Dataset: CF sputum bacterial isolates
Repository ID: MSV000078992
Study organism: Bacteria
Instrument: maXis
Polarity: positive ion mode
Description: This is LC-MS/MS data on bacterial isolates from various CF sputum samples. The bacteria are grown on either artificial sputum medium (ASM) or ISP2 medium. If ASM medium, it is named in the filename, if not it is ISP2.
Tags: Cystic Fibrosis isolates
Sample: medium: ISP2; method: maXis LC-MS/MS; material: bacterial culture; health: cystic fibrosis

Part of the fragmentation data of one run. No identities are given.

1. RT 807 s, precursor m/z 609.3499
225.034 : 61, 274.132 : 59, 293.915 : 40, 319.188 : 29, 337.114 : 41, 354.385 : 24, 373.847 : 69, 376.959 : 100, 402.702 : 40, 448.040 : 34, 472.794 : 54, 482.804 : 49, 496.594 : 87, 503.778 : 46, 510.002 : 56, 538.327 : 17, 549.350 : 36, 589.267 : 46, 601.661 : 27, 607.323 : 47, 607.416 : 57

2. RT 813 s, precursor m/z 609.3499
177.117 : 63, 181.102 : 82, 240.293 : 47, 295.172 : 67, 322.885 : 47, 374.917 : 82, 381.804 : 86, 382.871 : 96, 391.218 : 86, 394.346 : 43, 399.163 : 24, 413.035 : 31, 415.166 : 92, 435.341 : 76, 444.722 : 63, 468.820 : 57, 489.183 : 82, 491.775 : 43, 512.782 : 33, 517.494 : 55, 522.181 : 67, 526.730 : 78, 542.236 : 73, 553.322 : 96, 556.285 : 63, 579.294 : 86, 606.386 : 100, 607.283 : 55

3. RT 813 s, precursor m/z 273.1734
116.926 : 38, 128.946 : 32, 130.907 : 43, 131.115 : 50, 141.921 : 40, 143.002 : 37, 143.975 : 37, 149.965 : 51, 157.094 : 43, 160.074 : 32, 161.136 : 38, 171.948 : 48, 174.986 : 34, 175.028 : 32, 175.067 : 67, 175.154 : 48, 177.934 : 38, 183.936 : 36, 184.982 : 35, 190.905 : 41, 190.952 : 45, 198.934 : 100, 199.008 : 43, 211.936 : 33, 232.952 : 56, 233.095 : 50, 248.027 : 42, 271.158 : 38

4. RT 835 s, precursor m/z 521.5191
337.108 : 26, 341.209 : 32, 395.485 : 42, 395.988 : 32, 400.839 : 21, 406.834 : 30, 408.787 : 35, 411.799 : 26, 422.800 : 21, 424.480 : 21, 428.998 : 21, 433.496 : 29, 441.814 : 26, 442.492 : 26, 444.441 : 37, 448.823 : 21, 452.774 : 22, 478.815 : 24, 479.076 : 23, 480.492 : 32, 480.503 : 41, 480.986 : 30, 481.078 : 38, 481.174 : 21, 498.492 : 100, 498.991 : 21, 507.496 : 41, 511.999 : 38
